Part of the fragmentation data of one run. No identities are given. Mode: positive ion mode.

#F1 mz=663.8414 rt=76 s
331.885(17)
333.979(12)
428.303(9)
452.053(9)
478.866(8)
495.031(20)
495.952(10)
496.201(13)
528.147(9)
542.117(9)
551.133(53)
552.104(33)
560.988(14)
607.324(100)
607.636(12)
608.213(36)
632.116(11)
632.960(10)

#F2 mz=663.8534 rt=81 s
202.991(14)
274.834(15)
325.772(24)
334.980(20)
365.977(15)
399.772(18)
420.803(15)
464.928(14)
495.086(19)
496.010(14)
496.308(16)
551.150(82)
598.274(14)
606.407(20)
607.303(100)
608.204(22)
616.081(16)
662.004(20)

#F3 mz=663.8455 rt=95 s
225.897(18)
248.804(18)
285.930(21)
329.960(17)
332.978(24)
335.866(19)
418.944(24)
495.114(67)
551.153(100)
552.193(73)
607.310(83)
608.293(83)
614.249(24)
625.023(17)
626.212(28)
626.996(25)
631.959(19)
644.094(17)

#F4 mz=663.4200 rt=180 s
369.023(24)
387.959(39)
447.772(18)
495.145(61)
496.025(35)
497.959(23)
505.834(21)
551.185(76)
607.201(100)
607.434(27)
608.342(48)
616.432(19)
618.241(26)
627.003(32)
628.585(27)
643.051(38)
645.030(19)
648.036(20)

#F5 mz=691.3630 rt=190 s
227.928(14)
237.865(14)
331.990(16)
335.087(14)
348.860(21)
355.709(15)
364.980(100)
401.991(15)
407.823(21)
408.984(16)
480.898(18)
558.118(19)
590.144(18)
609.983(22)
628.090(40)
629.303(15)
644.122(16)
671.161(32)

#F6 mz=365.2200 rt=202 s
174.959(15)
183.021(19)
195.896(18)
232.834(38)
236.895(46)
243.890(30)
246.897(23)
250.928(56)
273.084(35)
300.878(74)
307.834(19)
318.865(43)
334.884(100)
338.928(36)
345.863(14)
346.876(50)
347.056(29)
347.868(61)

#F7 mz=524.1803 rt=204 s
298.022(41)
306.961(51)
364.741(40)
371.803(53)
392.004(94)
421.678(40)
447.990(56)
453.866(93)
457.873(75)
458.978(86)
459.769(41)
461.897(51)
480.928(83)
485.928(61)
493.745(62)
502.446(77)
504.937(100)
505.930(84)

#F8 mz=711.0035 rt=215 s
256.803(4)
346.919(6)
348.973(28)
349.962(9)
364.981(53)
365.913(36)
366.958(100)
367.925(12)
368.990(7)
547.887(4)
584.054(5)
663.085(4)
674.084(8)
677.115(4)
677.881(9)
691.199(11)
692.136(11)
693.131(4)

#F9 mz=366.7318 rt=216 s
216.927(7)
227.053(8)
231.115(6)
231.928(8)
269.991(9)
283.116(15)
306.959(11)
317.066(19)
318.928(13)
319.123(6)
334.997(48)
335.960(11)
336.740(11)
347.067(100)
348.744(25)
348.989(85)
349.992(7)
359.865(15)

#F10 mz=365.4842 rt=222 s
216.959(17)
238.991(17)
243.897(13)
246.894(10)
249.920(12)
251.991(11)
260.859(12)
261.905(11)
273.147(11)
276.823(14)
288.959(15)
316.958(49)
332.866(15)
335.012(51)
346.022(8)
346.965(100)
348.084(11)
351.990(9)

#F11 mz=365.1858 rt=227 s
162.895(5)
209.035(20)
218.022(6)
232.115(7)
237.990(11)
250.013(15)
258.833(5)
260.897(13)
262.740(12)
276.956(5)
288.983(15)
316.941(48)
330.713(6)
334.820(16)
335.027(20)
344.878(14)
346.952(100)
347.903(22)

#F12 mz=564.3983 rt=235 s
176.895(4)
178.015(3)
220.986(5)
264.983(4)
266.084(3)
308.970(5)
401.965(3)
439.741(4)
440.985(3)
447.992(3)
459.131(5)
488.071(3)
503.073(8)
523.335(3)
544.112(4)
546.838(13)
547.191(100)
548.151(16)

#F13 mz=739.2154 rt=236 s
298.866(87)
392.978(58)
403.898(50)
407.933(84)
413.334(63)
523.147(54)
535.929(54)
551.897(63)
552.772(58)
577.816(63)
592.230(82)
595.934(63)
597.053(68)
638.866(51)
694.098(54)
704.180(57)
706.022(70)
720.991(100)

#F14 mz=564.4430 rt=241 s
258.897(22)
322.127(21)
333.085(28)
336.991(41)
337.961(24)
429.930(25)
438.919(26)
450.148(20)
474.844(24)
480.678(22)
498.960(27)
502.997(45)
516.991(21)
544.974(25)
545.937(30)
547.146(100)
548.042(21)
548.313(47)

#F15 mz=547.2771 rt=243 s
252.959(50)
326.991(60)
384.052(61)
404.835(36)
418.990(39)
420.922(45)
434.897(34)
454.898(40)
471.565(46)
481.982(36)
486.054(36)
499.680(36)
500.678(36)
519.084(48)
527.111(45)
528.182(79)
528.971(100)
529.448(46)

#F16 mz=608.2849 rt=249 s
204.959(13)
315.834(15)
326.866(17)
339.866(15)
400.116(16)
474.990(21)
516.928(14)
517.811(14)
531.147(19)
532.883(52)
542.804(13)
554.834(13)
560.209(16)
589.057(86)
589.900(13)
591.233(100)
592.047(23)
604.991(24)

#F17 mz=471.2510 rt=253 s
178.982(71)
206.028(58)
213.999(33)
226.928(30)
238.026(48)
250.803(52)
272.959(34)
308.958(80)
332.959(40)
334.898(88)
335.949(53)
337.085(38)
337.983(63)
409.085(54)
423.985(100)
436.960(34)
438.726(59)
450.774(47)

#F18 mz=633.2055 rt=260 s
378.883(93)
389.086(81)
390.947(69)
425.045(51)
425.741(42)
446.899(54)
450.773(35)
538.990(43)
552.128(35)
557.871(38)
575.173(83)
595.049(100)
603.163(40)
612.685(36)
613.008(83)
614.166(48)
615.869(47)
616.180(37)

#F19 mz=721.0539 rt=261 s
268.866(42)
320.913(94)
390.971(43)
407.804(59)
421.017(56)
440.676(44)
444.897(51)
476.772(45)
477.804(45)
492.065(46)
525.710(52)
574.162(100)
575.493(45)
583.804(50)
632.985(44)
672.841(41)
701.052(76)
704.292(99)

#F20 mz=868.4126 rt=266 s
412.109(8)
415.116(6)
651.960(14)
704.414(9)
716.510(6)
717.992(7)
720.418(22)
721.501(7)
722.409(27)
723.569(16)
730.097(7)
832.935(6)
848.700(6)
850.079(13)
850.535(100)
851.405(43)
851.641(19)
866.392(25)

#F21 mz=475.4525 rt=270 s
265.991(6)
283.928(5)
298.897(5)
309.897(9)
318.907(9)
380.866(5)
382.085(8)
394.897(5)
401.804(6)
414.005(7)
440.145(19)
440.780(5)
441.087(23)
442.228(14)
443.085(5)
456.915(6)
458.211(100)
459.191(26)

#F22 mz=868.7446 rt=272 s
397.178(11)
416.147(11)
482.932(13)
587.187(12)
626.210(14)
664.459(13)
672.375(11)
720.274(20)
720.477(11)
721.367(12)
722.403(28)
723.233(13)
728.803(20)
850.498(64)
851.125(18)
851.430(15)
852.527(35)
866.516(100)

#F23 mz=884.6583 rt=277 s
430.111(27)
431.206(5)
592.385(3)
593.300(3)
700.459(2)
737.537(2)
738.433(100)
739.337(27)
739.458(4)
740.382(9)
774.053(2)
820.041(2)
847.158(4)
851.523(2)
866.050(4)
866.564(4)
867.486(2)
882.645(2)

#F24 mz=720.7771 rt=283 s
284.959(1)
353.104(1)
380.146(2)
381.145(3)
394.163(9)
395.099(3)
396.161(3)
412.124(43)
413.136(13)
414.197(7)
419.956(2)
427.170(1)
574.292(100)
575.290(39)
576.315(17)
702.107(1)
703.233(1)
704.420(1)

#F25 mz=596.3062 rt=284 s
187.921(2)
188.891(3)
226.931(4)
250.942(3)
254.876(6)
268.936(2)
269.903(6)
280.094(3)
295.891(18)
297.933(100)
298.974(15)
454.991(2)
465.938(3)
522.107(3)
550.081(2)
561.075(4)
576.943(2)
578.967(7)

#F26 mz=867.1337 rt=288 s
380.150(3)
394.202(5)
395.157(2)
396.159(3)
412.131(41)
413.140(11)
414.146(9)
574.305(3)
575.320(3)
576.280(4)
720.399(100)
721.388(48)
722.372(48)
722.722(2)
723.464(6)
850.397(2)
864.425(7)
865.380(2)

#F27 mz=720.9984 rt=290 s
249.145(2)
380.076(5)
381.091(3)
394.095(14)
395.118(4)
396.202(5)
398.125(3)
412.148(61)
413.132(19)
414.153(42)
574.248(77)
575.299(40)
576.304(100)
577.327(4)
681.109(2)
690.305(4)
704.340(4)
718.335(2)

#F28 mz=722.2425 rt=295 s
378.179(4)
397.990(4)
410.030(4)
412.117(9)
413.170(4)
414.165(75)
415.260(11)
416.209(4)
461.122(4)
574.302(11)
575.227(4)
576.292(100)
577.261(34)
578.344(8)
696.370(4)
703.243(5)
704.036(4)
720.441(26)

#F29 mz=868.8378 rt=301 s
396.112(5)
412.158(5)
413.100(3)
414.174(24)
415.190(7)
576.313(4)
577.298(3)
704.355(3)
720.424(13)
721.426(8)
722.442(97)
723.393(38)
724.408(12)
848.990(3)
850.495(100)
851.504(56)
852.521(10)
866.500(41)

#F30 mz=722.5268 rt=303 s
345.991(16)
393.084(13)
396.043(11)
399.953(14)
414.135(58)
415.242(12)
576.312(100)
577.325(16)
663.054(12)
674.943(13)
675.996(16)
685.049(18)
701.939(12)
703.032(13)
704.056(12)
704.343(97)
705.323(33)
720.375(19)

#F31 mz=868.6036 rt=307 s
253.071(6)
380.126(4)
396.106(5)
397.108(4)
398.177(4)
414.129(10)
576.312(3)
704.468(8)
705.490(7)
706.458(6)
720.458(11)
721.327(9)
722.424(42)
723.408(16)
850.510(100)
851.541(51)
852.459(9)
866.477(52)

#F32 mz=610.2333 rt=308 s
187.993(2)
196.897(1)
198.930(1)
201.943(9)
203.031(3)
268.917(2)
283.903(1)
291.916(1)
309.902(15)
310.918(2)
311.970(100)
312.912(11)
446.897(1)
532.845(1)
578.000(3)
589.979(2)
590.962(2)
591.981(3)

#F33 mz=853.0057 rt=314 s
398.199(26)
399.175(5)
560.305(4)
561.344(1)
706.437(100)
707.421(52)
708.405(11)

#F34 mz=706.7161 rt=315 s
366.193(3)
380.163(5)
381.131(1)
398.172(77)
399.166(17)
400.207(1)
412.100(1)
560.278(100)
561.256(33)
562.221(7)
562.367(1)
704.441(1)

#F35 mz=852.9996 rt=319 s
380.136(2)
381.188(2)
398.173(27)
399.147(7)
560.256(2)
561.214(1)
706.472(100)
707.400(52)
708.428(12)

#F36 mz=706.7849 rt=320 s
253.084(2)
366.123(3)
380.178(8)
381.156(2)
398.204(43)
399.162(13)
400.126(1)
560.327(100)
561.279(35)
562.296(8)

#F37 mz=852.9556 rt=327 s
380.276(3)
381.145(1)
398.178(24)
399.194(6)
400.287(2)
560.369(4)
561.240(3)
704.461(2)
705.483(1)
706.428(100)
707.377(44)
708.412(11)
776.527(1)
850.512(5)

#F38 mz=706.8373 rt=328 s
366.145(3)
380.171(8)
381.180(2)
398.153(53)
399.161(10)
400.146(2)
444.991(2)
560.256(100)
561.313(31)
562.275(7)
584.022(2)
600.099(2)
612.002(2)
646.049(2)
657.773(3)
673.029(3)
688.350(5)
689.070(4)

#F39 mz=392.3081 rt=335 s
261.147(2)
279.236(3)
320.260(2)
327.158(2)
332.131(1)
338.096(10)
339.095(4)
356.118(32)
357.133(4)
363.024(1)
364.836(1)
372.107(1)
373.074(1)
374.076(100)
375.097(25)

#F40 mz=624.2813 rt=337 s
262.892(28)
283.053(26)
396.991(27)
430.822(27)
484.886(34)
501.854(26)
511.020(30)
512.769(32)
551.584(33)
572.074(25)
588.012(31)
591.959(37)
604.013(93)
605.072(27)
605.777(33)
606.049(100)
607.897(26)
608.088(30)

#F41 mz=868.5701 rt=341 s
414.142(5)
690.336(5)
706.222(6)
707.407(6)
720.448(22)
721.398(14)
722.474(24)
723.391(9)
724.411(10)
780.306(5)
836.449(79)
837.468(30)
838.445(9)
848.533(8)
850.485(100)
851.489(37)
852.510(8)
866.520(30)

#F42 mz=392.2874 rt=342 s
276.084(9)
277.929(15)
294.838(8)
319.053(6)
332.099(6)
336.083(6)
337.030(21)
338.102(9)
346.116(6)
354.102(38)
355.154(21)
356.041(13)
365.003(10)
372.080(100)
373.148(30)
374.032(54)
375.083(27)
379.084(24)

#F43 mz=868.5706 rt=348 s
377.005(14)
395.131(29)
398.068(13)
413.108(45)
568.057(16)
669.022(12)
706.383(15)
707.345(12)
720.430(11)
721.349(28)
722.396(28)
837.465(15)
848.134(13)
849.492(100)
850.337(40)
850.567(45)
851.482(19)
866.566(16)

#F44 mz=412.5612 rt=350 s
219.084(19)
245.990(17)
256.928(28)
259.084(20)
262.928(18)
282.960(39)
302.959(29)
324.929(17)
325.936(55)
334.053(29)
377.112(33)
383.053(20)
384.138(32)
392.971(29)
393.993(100)
394.969(20)
395.890(16)
405.867(23)

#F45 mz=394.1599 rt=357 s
143.105(54)
159.048(42)
206.960(63)
212.991(38)
217.242(39)
232.168(65)
238.956(45)
253.918(36)
266.968(100)
296.929(51)
313.053(64)
334.839(55)
335.897(39)
338.115(37)
355.993(49)
374.912(80)
376.825(72)
379.145(86)

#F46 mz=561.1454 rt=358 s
286.859(10)
305.021(10)
321.858(8)
323.929(10)
370.946(17)
371.923(11)
396.913(15)
398.889(100)
399.912(20)
477.148(9)
501.903(11)
525.921(12)
528.031(13)
531.875(13)
541.097(16)
541.929(11)
543.026(25)
543.922(10)

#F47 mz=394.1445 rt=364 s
120.985(87)
123.927(48)
153.958(66)
164.034(43)
275.929(55)
296.959(85)
298.897(44)
307.990(48)
334.897(62)
336.084(43)
352.022(82)
357.022(58)
358.869(57)
366.891(67)
373.993(72)
374.834(56)
376.116(100)
376.888(51)

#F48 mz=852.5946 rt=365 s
380.262(7)
398.145(16)
399.272(7)
498.303(4)
560.249(6)
566.118(4)
583.024(4)
598.148(4)
612.241(5)
706.444(100)
707.454(50)
708.320(8)
775.203(6)
816.098(5)
819.022(9)
820.123(4)
834.168(7)
836.153(5)

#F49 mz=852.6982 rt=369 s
327.002(3)
380.099(3)
398.161(25)
399.170(4)
508.990(4)
560.222(3)
570.917(3)
604.991(4)
632.086(3)
706.428(100)
707.388(24)
708.445(5)
728.949(5)
791.193(4)
817.298(4)
820.249(3)
827.866(5)
850.449(4)

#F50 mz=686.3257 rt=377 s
380.169(29)
422.837(33)
428.740(38)
520.968(33)
522.058(41)
530.839(41)
533.054(31)
555.855(31)
560.130(51)
586.310(95)
602.120(36)
650.898(33)
652.053(48)
655.163(45)
666.133(36)
667.172(95)
668.086(100)
669.071(41)

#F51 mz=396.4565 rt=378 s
121.084(77)
181.022(68)
246.055(71)
254.990(39)
268.990(52)
270.022(85)
310.021(69)
335.834(62)
337.908(100)
351.866(85)
361.931(39)
364.928(60)
365.990(67)
374.678(69)
377.740(57)
377.932(78)
378.866(88)
381.991(38)

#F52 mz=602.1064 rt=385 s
201.991(27)
311.955(67)
316.955(14)
325.926(44)
344.912(45)
350.991(16)
434.877(40)
467.116(20)
475.991(15)
512.923(14)
541.041(18)
566.128(14)
570.928(23)
582.054(100)
582.947(17)
584.011(43)
584.945(23)
585.201(14)

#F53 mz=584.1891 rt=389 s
276.892(30)
302.977(35)
304.951(26)
333.965(100)
334.957(72)
335.970(78)
336.988(44)
384.087(22)
387.833(23)
419.910(21)
422.050(21)
424.080(22)
447.884(27)
468.067(76)
523.007(26)
527.279(47)
563.706(33)
565.005(28)

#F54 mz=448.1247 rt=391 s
201.929(5)
280.880(1)
282.930(2)
304.790(1)
309.939(30)
310.910(7)
311.964(100)
312.940(21)
323.939(13)
324.952(3)
325.963(28)
326.920(7)
337.824(1)
428.058(5)
429.097(3)
429.924(1)

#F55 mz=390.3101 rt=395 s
219.835(2)
276.022(1)
295.021(2)
295.246(2)
336.032(4)
336.741(1)
354.081(43)
355.064(11)
372.109(100)
373.096(27)

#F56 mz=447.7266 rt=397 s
186.928(9)
232.990(8)
269.944(5)
303.959(5)
310.005(20)
310.947(6)
311.961(100)
313.002(12)
324.005(5)
325.942(14)
326.881(9)
333.991(13)
364.834(5)
376.022(8)
418.835(4)
428.056(52)
428.978(16)
429.920(7)

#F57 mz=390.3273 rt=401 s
221.084(9)
248.990(6)
253.897(17)
260.052(5)
275.928(7)
282.866(18)
303.897(15)
318.959(19)
331.864(5)
336.145(35)
345.084(8)
353.970(15)
355.059(30)
370.022(10)
372.099(100)
373.132(75)
374.772(12)
388.151(16)

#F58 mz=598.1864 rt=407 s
202.884(16)
348.903(18)
360.910(40)
361.885(31)
427.960(19)
440.848(19)
458.022(19)
460.905(18)
478.900(19)
514.117(15)
548.585(22)
564.941(22)
578.010(69)
579.068(100)
579.496(23)
579.831(20)
580.016(23)
581.003(50)

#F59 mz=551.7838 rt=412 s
238.084(11)
267.973(18)
273.990(11)
310.008(100)
311.068(12)
311.956(99)
312.995(13)
324.119(11)
381.959(11)
487.881(23)
498.898(15)
519.867(19)
520.953(19)
522.912(23)
532.233(21)
533.007(36)
534.044(38)
534.928(13)

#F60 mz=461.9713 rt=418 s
270.084(5)
271.054(5)
320.897(4)
323.897(16)
324.105(6)
324.944(5)
325.948(100)
327.049(23)
336.069(5)
387.060(4)
407.990(5)
426.897(7)
433.086(7)
442.905(7)
443.081(9)
443.847(4)
444.888(6)
446.926(5)

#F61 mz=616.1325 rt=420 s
324.135(24)
325.957(77)
332.002(21)
334.071(31)
334.877(29)
455.912(18)
457.803(20)
483.928(18)
491.834(18)
503.983(23)
531.204(20)
568.919(21)
575.337(21)
583.942(25)
584.125(20)
596.162(100)
597.070(37)
599.059(45)

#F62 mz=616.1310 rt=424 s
210.986(26)
228.900(49)
272.805(26)
325.022(22)
326.005(100)
327.017(22)
331.917(26)
334.070(36)
442.914(26)
494.051(23)
512.203(18)
533.940(21)
573.744(19)
576.866(29)
578.084(19)
581.052(19)
582.018(28)
596.087(18)

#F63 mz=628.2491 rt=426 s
215.866(25)
281.804(25)
362.866(26)
422.022(24)
435.895(28)
443.859(41)
445.983(54)
479.981(28)
552.146(24)
564.946(26)
566.096(60)
567.296(24)
581.077(31)
589.991(25)
597.018(44)
608.931(31)
609.205(48)
610.074(100)

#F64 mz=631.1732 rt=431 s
202.965(71)
226.897(42)
232.022(41)
284.835(56)
306.777(53)
320.691(40)
324.066(60)
324.962(43)
337.947(43)
520.803(39)
546.850(46)
570.959(38)
590.366(45)
597.936(49)
601.147(48)
604.119(63)
612.088(44)
614.051(100)

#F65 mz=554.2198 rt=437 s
212.928(14)
305.991(14)
331.304(16)
358.966(38)
409.860(30)
417.887(100)
418.853(65)
427.978(23)
470.867(17)
512.709(17)
523.912(18)
525.921(16)
527.025(14)
533.909(18)
536.019(28)
536.947(23)
537.203(17)
539.178(14)

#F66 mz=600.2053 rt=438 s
230.777(64)
323.841(44)
330.866(53)
331.928(53)
409.980(48)
419.928(62)
423.772(67)
461.847(51)
462.043(100)
462.946(46)
512.993(51)
564.118(72)
567.968(58)
579.932(80)
580.156(52)
581.867(51)
583.120(81)
585.959(45)

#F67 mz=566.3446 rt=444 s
267.931(25)
282.936(27)
290.865(27)
298.109(31)
318.085(28)
323.922(100)
324.845(37)
325.914(58)
385.961(40)
420.911(27)
429.896(37)
431.789(35)
488.959(27)
492.108(25)
503.847(34)
506.929(45)
547.087(68)
548.929(49)

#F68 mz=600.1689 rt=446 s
295.938(22)
302.865(19)
324.906(42)
456.884(23)
495.928(20)
512.969(100)
513.929(57)
524.979(28)
529.094(22)
547.992(21)
554.959(21)
556.239(25)
566.256(18)
571.984(18)
572.990(21)
581.124(53)
581.979(59)
593.899(23)

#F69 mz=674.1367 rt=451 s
280.916(10)
298.966(5)
311.977(9)
323.923(100)
324.982(9)
325.961(5)
337.980(32)
363.018(19)
363.941(6)
377.970(10)
408.147(6)
432.021(7)
434.040(17)
455.963(8)
470.209(5)
547.804(5)
645.495(8)
654.262(6)

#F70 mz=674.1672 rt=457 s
201.897(36)
254.865(34)
295.885(47)
309.865(53)
323.952(100)
337.977(52)
362.984(57)
408.852(52)
471.929(55)
530.997(43)
546.991(41)
547.982(47)
553.045(45)
565.804(31)
603.074(31)
629.462(38)
647.122(47)
654.242(38)

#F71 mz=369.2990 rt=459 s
107.021(29)
119.021(44)
132.928(62)
145.057(41)
161.051(22)
189.084(64)
196.990(38)
219.207(27)
241.959(50)
244.959(53)
256.922(100)
293.959(88)
295.084(57)
300.767(18)
322.897(78)
349.177(33)
350.272(43)
353.115(56)

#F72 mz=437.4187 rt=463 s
228.803(38)
229.064(20)
273.080(24)
296.990(46)
302.955(100)
305.209(21)
312.955(21)
324.928(23)
360.073(29)
377.985(93)
379.084(18)
379.960(29)
383.022(50)
390.866(26)
417.209(24)
418.960(20)
420.056(25)
431.959(24)

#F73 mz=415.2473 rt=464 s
119.024(100)
119.995(10)
126.995(17)
129.053(7)
132.934(13)
183.147(8)
241.116(6)
276.886(7)
278.973(8)
294.713(21)
294.923(11)
324.959(6)
357.961(8)
368.960(6)
387.897(7)
394.835(8)
396.979(39)
398.050(39)

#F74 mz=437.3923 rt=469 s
205.053(26)
208.084(42)
230.837(24)
241.271(16)
298.896(15)
302.990(43)
324.834(18)
327.053(52)
334.178(35)
335.147(58)
336.209(22)
343.179(22)
356.303(34)
374.959(74)
381.162(53)
382.084(32)
390.993(20)
419.107(100)

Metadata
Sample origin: Fungi
MS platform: amaZon X
Preparation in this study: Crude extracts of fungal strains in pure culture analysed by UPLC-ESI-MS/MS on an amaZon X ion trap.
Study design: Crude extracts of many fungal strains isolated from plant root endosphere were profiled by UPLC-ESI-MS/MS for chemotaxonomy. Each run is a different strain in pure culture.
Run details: setting: root endosphere isolate; method: UPLC-ESI-MS/MS, amaZon X; material: crude extract of pure fungal culture
Study: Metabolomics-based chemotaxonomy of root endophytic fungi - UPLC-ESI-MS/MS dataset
